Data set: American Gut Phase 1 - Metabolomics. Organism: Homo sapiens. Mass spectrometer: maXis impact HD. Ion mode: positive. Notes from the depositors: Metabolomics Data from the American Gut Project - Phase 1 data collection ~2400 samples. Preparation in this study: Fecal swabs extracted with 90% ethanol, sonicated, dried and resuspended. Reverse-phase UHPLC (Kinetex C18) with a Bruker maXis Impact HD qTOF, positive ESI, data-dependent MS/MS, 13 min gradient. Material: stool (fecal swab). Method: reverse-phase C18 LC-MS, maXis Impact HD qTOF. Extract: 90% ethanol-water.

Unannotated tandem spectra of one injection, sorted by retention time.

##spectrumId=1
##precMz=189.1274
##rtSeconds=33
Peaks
  84.959/82
  85.872/54
  86.097/999
  100.075/57
  112.078/105
  116.062/93
  124.070/85
  130.049/68
  141.112/59
  142.122/125
  147.027/133
  152.985/74
  164.997/91
  189.126/546

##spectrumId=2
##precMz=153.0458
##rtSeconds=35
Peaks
  96.080/57
  110.035/209
  128.986/100
  129.101/111
  131.039/95
  136.016/103
  142.968/68
  145.021/60
  153.043/999

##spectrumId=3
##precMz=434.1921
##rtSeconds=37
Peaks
  129.052/92
  169.097/117
  187.075/130
  193.052/86
  242.076/117
  249.072/92
  297.157/92
  349.986/139
  365.173/89
  367.150/80
  370.215/92
  418.161/83
  432.088/92
  434.195/999

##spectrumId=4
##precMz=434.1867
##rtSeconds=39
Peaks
  124.994/102
  127.085/93
  136.933/87
  150.002/87
  168.109/102
  169.100/114
  197.071/90
  200.018/117
  205.135/87
  240.172/195
  289.160/102
  323.156/114
  346.241/129
  434.189/999

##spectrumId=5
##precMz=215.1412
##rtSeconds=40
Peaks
  87.041/78
  99.046/139
  116.072/983
  118.085/84
  122.065/97
  128.953/58
  131.971/113
  167.077/81
  169.987/68
  188.913/61
  192.005/97
  193.004/97
  212.121/61
  215.139/999

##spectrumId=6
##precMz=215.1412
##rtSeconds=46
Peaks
  116.073/711
  117.068/51
  118.091/42
  124.071/53
  128.983/34
  131.931/30
  154.120/56
  164.026/47
  172.173/28
  175.111/64
  198.073/47
  198.131/44
  215.140/999

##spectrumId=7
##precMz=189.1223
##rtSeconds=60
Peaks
  86.097/376
  129.102/71
  132.068/79
  132.103/710
  133.107/50
  143.119/999
  144.121/140
  146.034/53
  171.053/47
  171.113/73
  176.980/54
  177.034/56
  179.114/51
  189.125/892

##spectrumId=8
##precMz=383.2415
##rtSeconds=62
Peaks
  84.081/107
  149.937/107
  189.122/99
  193.148/88
  209.145/85
  216.080/102
  223.173/93
  253.167/999
  254.167/294
  255.081/88
  267.092/85
  311.194/121
  331.214/140
  383.240/143

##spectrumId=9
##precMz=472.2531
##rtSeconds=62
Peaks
  138.056/67
  145.992/74
  149.108/76
  206.066/69
  253.167/999
  254.172/131
  278.149/109
  297.179/69
  323.156/76
  329.829/69
  353.236/69
  371.128/67
  413.991/69
  418.023/64

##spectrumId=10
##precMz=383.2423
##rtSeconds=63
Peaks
  136.079/66
  143.121/129
  180.143/77
  182.126/64
  183.038/77
  193.030/89
  193.145/93
  222.148/79
  239.961/125
  253.167/999
  294.152/73
  332.039/70
  376.040/109
  383.240/331

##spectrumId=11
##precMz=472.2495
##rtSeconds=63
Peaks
  131.083/69
  149.998/59
  150.103/62
  185.127/66
  193.121/69
  210.145/117
  238.038/66
  253.167/999
  254.163/149
  356.081/64
  399.025/71
  433.087/73
  470.184/69
  472.252/85

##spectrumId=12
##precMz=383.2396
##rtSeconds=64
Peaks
  143.120/113
  167.921/73
  223.154/109
  239.112/70
  253.168/999
  254.168/160
  254.976/79
  257.973/70
  286.121/73
  291.937/66
  331.217/75
  358.047/77
  381.205/87
  383.242/371

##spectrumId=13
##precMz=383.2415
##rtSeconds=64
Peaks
  123.091/58
  177.111/68
  189.125/132
  203.143/64
  209.141/60
  220.138/80
  253.166/999
  254.166/295
  264.101/60
  296.058/60
  330.031/96
  355.944/68
  376.036/62
  383.247/728

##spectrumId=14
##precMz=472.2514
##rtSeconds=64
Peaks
  175.091/67
  193.104/118
  223.156/116
  228.119/74
  253.167/999
  254.166/146
  269.105/72
  281.156/100
  291.053/103
  343.172/77
  378.071/82
  420.161/136
  428.270/177
  470.200/67

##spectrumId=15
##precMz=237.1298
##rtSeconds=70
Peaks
  120.082/194
  122.061/136
  131.081/999
  132.084/165
  148.093/136
  164.119/215
  174.083/305
  180.153/145
  188.126/124
  201.137/136
  206.134/173
  220.096/149
  223.158/549
  237.134/281

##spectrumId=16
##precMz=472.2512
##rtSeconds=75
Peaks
  179.125/34
  210.146/49
  223.154/59
  248.132/38
  253.127/46
  253.168/999
  254.169/193
  255.164/41
  281.165/77
  400.270/43
  428.264/55
  430.278/33
  454.245/51
  472.249/150

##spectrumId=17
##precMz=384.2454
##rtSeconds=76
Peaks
  136.061/36
  168.078/39
  172.008/45
  177.118/88
  205.199/36
  209.142/62
  211.150/37
  223.156/131
  251.064/43
  253.167/999
  254.167/176
  323.780/38
  331.212/58
  382.161/37

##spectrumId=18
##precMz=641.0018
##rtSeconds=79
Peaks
  87.054/239
  237.993/212
  275.096/239
  279.107/300
  286.064/283
  431.051/212
  452.082/362
  472.360/327
  476.919/212
  541.460/265
  546.084/274
  576.178/265
  602.029/380
  641.002/999

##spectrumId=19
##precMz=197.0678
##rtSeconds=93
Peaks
  84.959/76
  109.919/82
  111.042/76
  116.072/88
  120.077/76
  125.968/68
  136.076/94
  139.083/50
  140.046/235
  141.048/65
  152.039/109
  197.069/999

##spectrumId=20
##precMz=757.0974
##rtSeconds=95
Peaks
  140.070/174
  260.197/61
  321.098/68
  351.117/64
  622.013/98
  628.104/67
  644.004/999
  644.366/58
  645.009/204
  695.983/56
  727.186/58
  729.946/74
  739.966/157
  755.338/77

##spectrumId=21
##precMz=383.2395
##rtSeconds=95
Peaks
  179.131/33
  193.142/32
  223.161/82
  224.157/41
  235.158/31
  253.167/999
  254.171/104
  383.242/172

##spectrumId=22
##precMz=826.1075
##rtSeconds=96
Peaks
  189.074/103
  200.137/74
  204.027/78
  205.097/138
  365.968/66
  455.939/62
  539.998/91
  621.955/76
  622.029/999
  623.050/82
  643.976/66
  644.018/115
  654.794/58
  722.617/97

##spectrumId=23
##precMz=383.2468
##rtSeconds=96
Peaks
  177.110/37
  210.144/32
  223.155/69
  253.166/999
  254.172/174
  255.174/30

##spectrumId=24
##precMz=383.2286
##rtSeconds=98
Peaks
  152.120/76
  193.151/34
  209.142/56
  222.151/37
  223.155/109
  253.167/999
  254.171/116

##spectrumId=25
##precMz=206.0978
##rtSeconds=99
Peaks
  115.055/33
  118.067/170
  143.073/36
  144.080/152
  146.062/538
  147.059/58
  155.031/32
  159.094/102
  187.082/30
  188.029/34
  188.072/999
  189.073/146

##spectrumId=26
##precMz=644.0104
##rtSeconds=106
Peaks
  137.005/37
  213.126/47
  295.013/45
  352.022/39
  396.947/44
  439.996/44
  461.535/47
  472.095/40
  473.769/61
  487.477/60
  602.021/44
  641.010/109
  641.342/41
  644.007/999

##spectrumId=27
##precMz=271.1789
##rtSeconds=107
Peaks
  103.039/263
  129.020/68
  129.943/77
  147.062/128
  152.068/65
  157.102/70
  177.109/75
  207.124/70
  234.067/95
  235.117/182
  253.131/277
  269.154/84
  269.176/105
  271.178/999

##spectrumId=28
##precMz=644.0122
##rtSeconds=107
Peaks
  123.054/55
  145.060/69
  228.134/51
  253.059/67
  329.074/61
  583.159/55
  599.095/55
  601.087/65
  602.022/114
  603.016/55
  629.244/55
  640.994/112
  641.506/57
  644.011/999

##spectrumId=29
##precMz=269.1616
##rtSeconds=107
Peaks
  86.095/34
  87.050/29
  87.909/34
  103.040/55
  107.069/31
  114.053/28
  150.064/30
  180.182/33
  195.121/39
  207.125/47
  226.163/30
  235.119/84
  253.126/32
  269.162/999

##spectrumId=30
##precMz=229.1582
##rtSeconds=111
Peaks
  86.097/792
  103.074/32
  112.085/39
  116.072/999
  117.075/49
  118.087/45
  163.935/37
  185.166/54
  186.954/36
  187.952/46
  200.939/39
  201.142/47
  205.093/35
  229.155/826

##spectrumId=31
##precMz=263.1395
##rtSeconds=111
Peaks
  86.095/41
  132.074/82
  132.109/58
  153.165/44
  156.988/54
  160.078/38
  165.053/39
  166.103/38
  202.062/55
  244.930/62
  245.094/57
  248.120/57
  261.132/999
  263.139/324

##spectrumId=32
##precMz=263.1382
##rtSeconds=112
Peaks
  86.096/89
  116.072/32
  156.988/44
  261.132/999
  263.135/255

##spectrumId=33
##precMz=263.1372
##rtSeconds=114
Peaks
  245.089/60
  261.132/999
  263.138/228

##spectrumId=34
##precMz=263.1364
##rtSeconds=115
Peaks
  86.097/50
  142.064/37
  215.058/34
  245.094/39
  261.131/999
  263.134/293

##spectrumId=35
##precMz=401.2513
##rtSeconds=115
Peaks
  123.055/74
  130.084/72
  137.909/68
  168.077/63
  221.147/111
  253.167/999
  254.170/78
  258.153/68
  269.154/121
  296.174/215
  305.154/108
  314.179/141
  355.048/78
  401.252/661

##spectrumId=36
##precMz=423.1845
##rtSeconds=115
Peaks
  89.044/98
  122.100/95
  147.082/124
  183.076/114
  217.105/101
  261.130/297
  280.094/114
  341.122/101
  366.331/111
  374.801/104
  377.020/108
  380.090/98
  421.109/506
  423.186/999

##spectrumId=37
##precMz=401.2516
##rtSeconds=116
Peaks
  94.066/43
  143.021/43
  203.138/45
  223.157/158
  242.092/49
  253.167/910
  254.167/145
  296.175/119
  332.064/66
  378.964/42
  381.104/46
  383.128/41
  393.085/49
  401.250/999

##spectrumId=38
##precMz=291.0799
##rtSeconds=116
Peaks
  81.068/106
  114.969/96
  116.007/112
  148.051/93
  159.091/93
  163.079/99
  174.084/112
  189.123/93
  231.080/96
  265.096/170
  271.100/106
  289.087/999
  289.142/144
  291.082/596

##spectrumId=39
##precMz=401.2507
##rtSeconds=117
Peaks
  164.120/51
  166.100/39
  210.148/35
  222.150/39
  223.155/64
  253.166/999
  254.170/131
  255.077/33
  296.170/181
  305.154/34
  356.988/34
  401.253/687

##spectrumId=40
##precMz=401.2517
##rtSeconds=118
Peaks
  209.140/26
  210.146/34
  223.161/66
  253.167/661
  254.167/75
  255.174/21
  296.173/103
  297.182/36
  401.251/999

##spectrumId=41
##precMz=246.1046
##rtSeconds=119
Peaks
  105.033/178
  130.103/364
  146.061/506
  148.088/185
  156.077/207
  157.085/171
  179.059/157
  183.161/193
  188.070/999
  193.089/228
  206.032/207
  206.093/200
  239.109/285
  246.104/906

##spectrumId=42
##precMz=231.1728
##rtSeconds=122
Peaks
  86.099/132
  105.066/33
  116.072/50
  117.076/102
  129.113/50
  132.102/135
  134.998/27
  158.080/29
  172.050/29
  185.165/34
  189.940/42
  201.045/25
  219.139/29
  231.172/999

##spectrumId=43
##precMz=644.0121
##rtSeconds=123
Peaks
  167.028/80
  183.080/69
  270.999/102
  285.987/88
  353.072/88
  393.986/82
  474.325/102
  497.276/99
  508.973/82
  532.571/140
  546.163/82
  602.019/184
  641.009/85
  644.006/999

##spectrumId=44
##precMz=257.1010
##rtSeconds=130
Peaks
  86.096/55
  126.110/43
  129.100/40
  153.109/48
  166.122/34
  167.005/67
  226.104/43
  235.054/96
  239.123/41
  239.148/77
  245.116/58
  253.167/41
  255.183/267
  257.100/999

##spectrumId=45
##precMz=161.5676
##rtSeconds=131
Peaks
  100.992/100
  101.993/53
  104.030/80
  117.044/96
  125.070/64
  126.045/400
  127.049/60
  138.023/58
  139.053/999
  141.050/71
  143.000/73
  144.993/62
  145.019/80
  148.058/327

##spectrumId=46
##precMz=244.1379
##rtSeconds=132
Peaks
  84.082/86
  86.097/999
  132.102/99
  133.017/83
  133.107/94
  139.042/77
  155.109/83
  185.039/80
  193.062/116
  199.191/86
  225.129/94
  226.136/119
  227.180/91
  244.139/328

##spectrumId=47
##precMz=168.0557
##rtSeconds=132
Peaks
  84.961/147
  111.024/106
  117.093/64
  123.098/62
  125.984/55
  126.045/117
  132.961/53
  135.049/73
  139.052/62
  148.978/77
  151.098/62
  156.099/55
  163.028/70
  168.056/999

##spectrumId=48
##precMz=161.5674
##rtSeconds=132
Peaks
  74.938/66
  86.022/88
  98.975/76
  104.032/73
  116.006/142
  117.039/91
  119.000/88
  120.083/142
  126.045/918
  135.047/154
  139.053/999
  145.015/366
  147.002/76
  148.059/296

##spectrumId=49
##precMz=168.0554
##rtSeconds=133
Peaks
  113.036/28
  117.119/28
  119.000/31
  123.045/28
  126.043/129
  126.073/28
  139.052/106
  146.107/32
  147.042/29
  148.061/91
  155.030/27
  155.048/27
  163.035/29
  168.056/999

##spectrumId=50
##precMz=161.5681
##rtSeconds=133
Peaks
  95.026/63
  113.035/94
  117.040/119
  120.016/88
  124.991/69
  126.045/480
  139.053/999
  143.981/83
  145.019/276
  148.061/276

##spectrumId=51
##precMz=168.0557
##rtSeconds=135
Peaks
  82.012/45
  84.959/178
  120.079/39
  122.063/89
  124.988/75
  126.045/169
  126.958/44
  128.984/57
  139.054/333
  148.061/81
  150.057/95
  155.047/116
  163.024/56
  168.055/999

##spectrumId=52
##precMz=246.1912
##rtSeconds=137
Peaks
  86.097/999
  87.101/128
  129.106/33
  132.100/42
  199.179/44
  246.189/73

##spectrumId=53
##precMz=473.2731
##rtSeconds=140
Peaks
  120.067/57
  128.075/62
  138.085/57
  191.099/78
  223.157/68
  253.166/999
  253.244/59
  254.171/173
  296.185/61
  347.055/64
  393.205/525
  425.044/64
  471.752/64
  473.274/689

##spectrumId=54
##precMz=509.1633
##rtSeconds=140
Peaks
  89.064/44
  133.084/57
  184.023/48
  239.089/82
  253.089/42
  281.156/44
  319.072/47
  349.183/152
  350.185/101
  375.770/47
  507.132/46
  507.193/40
  507.247/75
  509.165/999

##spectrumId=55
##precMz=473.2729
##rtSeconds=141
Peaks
  148.044/53
  193.145/65
  223.159/138
  233.144/51
  253.165/999
  254.172/161
  296.166/154
  310.114/57
  391.952/57
  393.211/969
  394.214/155
  417.919/58
  436.173/77
  473.270/911

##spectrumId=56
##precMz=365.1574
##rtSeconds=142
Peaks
  305.160/51
  363.164/999
  365.159/482

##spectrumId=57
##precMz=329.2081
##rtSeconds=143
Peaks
  89.060/985
  90.064/84
  133.087/999
  134.091/81
  177.113/363
  178.117/50
  221.140/76
  239.148/73
  283.176/56
  327.202/882
  329.207/32

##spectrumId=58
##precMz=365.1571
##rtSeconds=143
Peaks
  305.158/126
  363.163/999
  365.160/216

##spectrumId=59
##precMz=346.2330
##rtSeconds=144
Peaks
  89.060/481
  133.087/490
  134.090/55
  177.113/197
  178.117/30
  221.139/44
  239.151/42
  283.176/32
  327.202/999
  328.206/344
  329.207/54
  344.228/63

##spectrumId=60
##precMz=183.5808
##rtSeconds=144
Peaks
  97.968/78
  100.993/68
  113.033/72
  117.038/109
  126.045/210
  139.053/444
  141.960/61
  145.019/153
  148.057/109
  159.970/187
  161.065/999
  162.063/68
  163.029/201
  181.038/169

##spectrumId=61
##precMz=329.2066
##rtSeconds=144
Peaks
  89.060/934
  90.064/75
  133.087/999
  134.090/70
  177.113/394
  178.116/47
  221.137/73
  239.149/60
  283.177/82
  327.202/907
  329.207/49

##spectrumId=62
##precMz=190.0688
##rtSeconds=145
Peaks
  84.959/39
  117.036/72
  121.086/32
  126.043/58
  139.053/191
  140.951/29
  145.016/49
  149.962/29
  161.066/420
  163.028/37
  167.074/33
  168.056/145
  179.080/30
  190.069/999

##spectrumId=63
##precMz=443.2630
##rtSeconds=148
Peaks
  157.069/30
  163.099/34
  179.131/44
  209.142/37
  210.150/95
  222.146/37
  223.155/32
  235.157/55
  253.167/999
  254.170/150
  296.172/213
  443.264/767

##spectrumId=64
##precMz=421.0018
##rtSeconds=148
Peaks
  127.037/54
  129.067/59
  177.114/59
  188.071/59
  203.007/62
  221.020/197
  238.981/146
  239.988/57
  240.982/156
  242.974/57
  357.659/78
  401.246/68
  419.003/894
  421.002/999

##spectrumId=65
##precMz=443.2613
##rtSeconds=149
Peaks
  179.129/76
  223.156/62
  253.166/890
  254.169/87
  255.172/58
  296.172/52
  443.262/999

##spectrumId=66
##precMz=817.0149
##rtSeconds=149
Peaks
  163.017/43
  221.021/61
  238.985/97
  240.982/56
  327.980/31
  416.995/109
  417.992/68
  419.004/999
  420.007/133
  421.002/791
  422.005/83
  423.000/181
  423.999/34

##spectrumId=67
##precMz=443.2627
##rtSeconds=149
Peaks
  178.121/34
  179.129/38
  209.142/67
  210.150/62
  223.158/62
  253.166/999
  254.127/33
  254.168/123
  296.173/57
  297.180/47
  443.262/733

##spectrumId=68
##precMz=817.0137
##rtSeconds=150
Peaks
  221.021/89
  238.984/65
  240.983/46
  415.991/31
  416.997/69
  418.001/53
  419.004/999
  420.009/75
  421.002/790
  422.005/108
  422.998/181
  424.004/30

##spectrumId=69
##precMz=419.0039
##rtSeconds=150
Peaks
  158.996/68
  163.015/152
  198.992/65
  219.020/65
  221.019/118
  236.986/65
  238.988/108
  240.981/96
  318.001/60
  319.000/79
  319.135/51
  326.984/76
  416.289/59
  419.002/999

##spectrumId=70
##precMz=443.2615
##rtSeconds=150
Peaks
  164.121/73
  208.133/38
  210.144/42
  223.156/80
  253.166/999
  254.170/65
  296.175/136
  443.261/663

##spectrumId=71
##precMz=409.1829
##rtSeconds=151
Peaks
  349.183/32
  407.190/999
  409.183/488

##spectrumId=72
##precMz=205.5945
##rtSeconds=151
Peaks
  100.989/44
  124.985/42
  139.051/247
  145.019/224
  148.060/170
  152.061/59
  161.015/57
  161.066/577
  163.029/64
  174.073/105
  181.042/120
  183.079/999
  184.083/60
  189.046/243

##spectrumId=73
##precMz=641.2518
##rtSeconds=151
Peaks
  89.061/166
  133.087/213
  156.013/130
  177.113/92
  271.033/135
  371.228/999
  372.232/166

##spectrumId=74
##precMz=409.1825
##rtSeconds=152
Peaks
  349.183/103
  407.189/999
  409.186/186

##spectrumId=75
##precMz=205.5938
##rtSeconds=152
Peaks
  100.992/37
  125.037/38
  126.044/169
  135.052/44
  139.054/132
  145.018/228
  148.057/87
  161.066/597
  163.029/207
  166.071/40
  174.070/72
  181.047/40
  183.078/999
  189.046/305

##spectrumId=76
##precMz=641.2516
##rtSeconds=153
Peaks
  89.061/225
  133.086/300
  156.012/179
  177.114/150
  271.032/185
  371.227/999
  372.228/150

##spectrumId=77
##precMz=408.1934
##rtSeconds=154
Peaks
  349.185/598
  350.186/115
  408.193/999

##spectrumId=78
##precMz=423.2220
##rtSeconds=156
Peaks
  80.053/122
  159.123/125
  171.114/137
  177.108/185
  216.967/134
  232.029/137
  235.052/120
  294.122/125
  297.748/120
  363.162/154
  412.732/114
  420.214/117
  421.172/968
  423.219/999

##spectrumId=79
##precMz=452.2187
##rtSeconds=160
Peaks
  393.211/556
  394.212/83
  395.215/26
  452.219/999

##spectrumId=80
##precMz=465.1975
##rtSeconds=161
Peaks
  111.012/22
  177.109/32
  241.040/21
  243.760/25
  287.310/26
  315.043/22
  349.181/84
  371.232/49
  377.134/21
  383.228/34
  407.191/200
  408.193/24
  462.279/24
  465.197/999

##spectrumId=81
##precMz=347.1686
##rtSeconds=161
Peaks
  86.099/37
  103.096/31
  134.065/29
  187.118/45
  187.143/68
  188.149/34
  191.062/39
  201.992/35
  210.087/32
  215.143/37
  234.092/43
  320.100/33
  345.153/209
  347.168/999

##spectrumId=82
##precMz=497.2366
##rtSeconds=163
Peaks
  495.242/999
  497.236/552

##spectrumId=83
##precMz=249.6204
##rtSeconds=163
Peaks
  89.060/72
  126.044/88
  139.054/147
  145.019/341
  161.065/539
  163.028/230
  183.080/283
  189.043/299
  196.087/166
  205.091/284
  207.056/540
  225.066/123
  227.106/999
  233.070/594

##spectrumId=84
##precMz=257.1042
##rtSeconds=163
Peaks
  138.035/196
  147.039/386
  160.046/205
  160.988/216
  182.062/286
  204.074/410
  205.017/258
  205.095/132
  206.018/124
  226.093/109
  227.091/102
  230.246/117
  240.196/226
  257.104/999

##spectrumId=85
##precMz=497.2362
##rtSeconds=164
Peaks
  437.235/50
  495.241/999
  497.236/405

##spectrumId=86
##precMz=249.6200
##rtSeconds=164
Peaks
  89.061/74
  126.045/84
  139.051/177
  145.017/263
  161.066/311
  163.028/152
  183.081/237
  189.045/399
  196.086/192
  205.092/562
  207.056/309
  225.068/68
  227.105/999
  233.071/342

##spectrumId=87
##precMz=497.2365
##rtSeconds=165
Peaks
  437.236/84
  495.242/999
  497.239/148

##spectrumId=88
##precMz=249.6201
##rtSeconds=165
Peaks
  139.052/101
  145.020/307
  160.058/104
  161.066/458
  163.031/151
  174.075/127
  181.039/134
  183.079/492
  189.045/319
  205.092/641
  207.056/675
  218.097/117
  227.105/999
  233.072/617

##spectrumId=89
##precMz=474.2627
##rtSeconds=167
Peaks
  87.045/43
  89.060/495
  103.040/175
  133.087/472
  147.065/36
  177.113/233
  221.139/68
  235.120/32
  309.192/32
  415.256/35
  459.280/999
  460.285/131

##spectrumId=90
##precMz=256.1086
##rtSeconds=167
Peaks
  86.098/131
  132.045/75
  149.013/70
  160.058/77
  162.063/90
  173.137/84
  174.073/142
  183.079/77
  190.069/113
  205.091/210
  207.051/156
  234.035/84
  241.120/70
  256.107/999

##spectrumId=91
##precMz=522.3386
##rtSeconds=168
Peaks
  87.045/36
  89.060/467
  133.087/516
  177.113/234
  221.140/66
  265.165/35
  309.191/36
  459.279/34
  503.307/999
  504.309/219
  505.314/48
  520.333/894
  522.341/51
